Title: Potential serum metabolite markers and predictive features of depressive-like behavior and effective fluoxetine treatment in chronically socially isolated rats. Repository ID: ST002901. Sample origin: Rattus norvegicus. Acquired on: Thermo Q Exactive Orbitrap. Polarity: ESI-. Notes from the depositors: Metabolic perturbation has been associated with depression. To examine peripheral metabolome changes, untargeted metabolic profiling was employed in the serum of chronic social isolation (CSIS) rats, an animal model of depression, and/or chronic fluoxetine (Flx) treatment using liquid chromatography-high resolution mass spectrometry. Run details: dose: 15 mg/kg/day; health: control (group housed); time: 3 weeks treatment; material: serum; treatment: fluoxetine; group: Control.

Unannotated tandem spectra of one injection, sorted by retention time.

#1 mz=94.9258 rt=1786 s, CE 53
[91.4076, 999]
[66.1561, 765]
[52.1796, 719]
[76.3223, 700]
[77.5984, 681]

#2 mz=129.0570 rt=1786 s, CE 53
[84.9438, 999]
[124.1306, 629]
[67.9577, 628]
[71.9209, 621]

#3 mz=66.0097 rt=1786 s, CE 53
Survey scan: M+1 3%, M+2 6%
[66.0099, 999]
[60.9887, 64]

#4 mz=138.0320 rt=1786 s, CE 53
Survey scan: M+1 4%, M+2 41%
[105.9118, 999]
[69.9806, 904]
[117.3799, 886]
[93.1321, 876]
[50.5039, 860]
[112.7443, 852]
[60.2214, 849]
[67.2604, 822]
[56.5475, 762]
[79.3576, 760]

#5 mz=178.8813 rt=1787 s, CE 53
[149.1876, 999]
[133.6648, 853]
[140.1479, 781]
[105.1206, 776]
[94.4510, 743]
[52.1718, 657]
[63.4448, 648]
[50.8899, 608]

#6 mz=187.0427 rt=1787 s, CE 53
[187.0440, 999]
[118.6417, 935]
[117.2011, 925]
[67.4681, 923]
[153.9984, 910]
[108.6584, 887]
[131.1971, 882]
[74.5055, 833]
[52.8819, 792]
[118.5949, 786]
[59.2713, 725]

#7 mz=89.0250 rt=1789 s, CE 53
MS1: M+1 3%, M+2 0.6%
[89.0251, 999]
[71.0139, 23]
[87.0092, 17]

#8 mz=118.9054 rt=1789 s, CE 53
[110.1183, 999]
[79.8859, 919]
[59.9136, 866]

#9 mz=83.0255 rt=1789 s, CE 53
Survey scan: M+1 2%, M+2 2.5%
[83.0256, 999]
[60.3685, 384]
[76.2280, 329]
[59.0297, 318]
[75.4024, 316]

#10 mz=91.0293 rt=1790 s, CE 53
[62.2138, 999]
[58.4866, 958]
[55.6378, 940]
[61.1708, 896]

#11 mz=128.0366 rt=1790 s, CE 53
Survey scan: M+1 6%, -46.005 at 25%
[81.6346, 999]

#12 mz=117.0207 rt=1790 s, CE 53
[99.9269, 999]
[81.4293, 162]
[72.7388, 157]
[100.8360, 153]
[80.1418, 150]
[81.4046, 147]
[70.4440, 138]

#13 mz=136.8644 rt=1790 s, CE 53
[93.0353, 999]
[136.8641, 659]
[112.7341, 444]

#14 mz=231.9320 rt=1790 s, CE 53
[61.9882, 999]
[106.4241, 916]
[185.5495, 781]
[143.0048, 758]
[148.1256, 746]
[105.5399, 654]
[67.1321, 623]
[62.6429, 602]

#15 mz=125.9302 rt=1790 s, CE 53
[110.8814, 999]
[70.3005, 965]
[96.6215, 894]
[63.6229, 879]
[70.9283, 879]
[65.7904, 831]

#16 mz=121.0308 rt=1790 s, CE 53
[121.0309, 999]
[77.6063, 874]
[65.8819, 792]
[79.4823, 758]
[108.9257, 715]
[50.1798, 643]

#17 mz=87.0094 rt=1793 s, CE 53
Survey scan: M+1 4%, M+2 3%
[65.3886, 999]
[76.1802, 990]
[56.5980, 908]

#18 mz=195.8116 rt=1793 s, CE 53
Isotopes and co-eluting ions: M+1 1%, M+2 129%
[160.8433, 999]
[195.8118, 548]
[106.0078, 184]
[57.0149, 165]
[103.9078, 165]
[153.0730, 164]
[57.9592, 148]

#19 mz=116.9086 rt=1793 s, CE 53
[99.9269, 999]
[57.0487, 161]

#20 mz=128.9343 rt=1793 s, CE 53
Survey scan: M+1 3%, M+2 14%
[84.9435, 999]
[91.9742, 866]
[91.6915, 778]
[63.2335, 753]
[69.6441, 746]
[87.1465, 730]
[75.8325, 715]
[73.1949, 677]
[69.3198, 672]
[65.8343, 647]
[82.0266, 638]
[50.2751, 605]

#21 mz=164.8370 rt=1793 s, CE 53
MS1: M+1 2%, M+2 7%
[164.8367, 999]
[133.4616, 794]
[111.5566, 697]
[101.7486, 655]
[150.5419, 631]
[73.1965, 625]
[69.5647, 613]
[67.7364, 586]
[84.3001, 576]
[50.6796, 562]

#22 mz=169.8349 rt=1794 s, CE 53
[134.8670, 999]
[156.9839, 891]
[84.6671, 787]
[66.3742, 726]
[52.5586, 724]
[55.8476, 695]
[71.1965, 686]
[50.9004, 676]
[79.8257, 672]
[64.3737, 649]
[56.3030, 641]
[61.6753, 623]

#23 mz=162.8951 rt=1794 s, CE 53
[84.4540, 999]
[65.7095, 977]
[97.2163, 947]

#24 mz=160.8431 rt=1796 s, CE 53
[160.8434, 999]
[129.4756, 166]
[55.7622, 146]

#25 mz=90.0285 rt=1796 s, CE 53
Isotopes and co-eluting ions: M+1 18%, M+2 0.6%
[90.0285, 999]
[77.2046, 257]
[81.5376, 253]
[57.8159, 234]
[77.2643, 213]

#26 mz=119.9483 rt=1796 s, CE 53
[61.9882, 999]
[63.3661, 44]
[78.6396, 41]
[96.0030, 39]
[64.8292, 35]
[56.9865, 33]
[53.3197, 32]

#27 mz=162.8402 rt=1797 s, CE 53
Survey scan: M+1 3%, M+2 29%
[162.8401, 999]
[91.7210, 257]
[135.3110, 251]
[69.6326, 245]
[64.2533, 244]
[57.0457, 226]
[52.7960, 213]
[59.4666, 204]

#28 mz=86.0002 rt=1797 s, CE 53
[86.0003, 999]
[78.4839, 244]
[57.4978, 230]
[57.2066, 198]

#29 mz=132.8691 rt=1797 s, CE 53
[132.8692, 999]
[104.4324, 264]
[120.3871, 260]
[83.4538, 254]
[80.1201, 237]
[64.8876, 229]
[54.7636, 218]

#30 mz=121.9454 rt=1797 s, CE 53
[61.9883, 999]
[80.1603, 109]
[66.7896, 109]
[88.3409, 94]
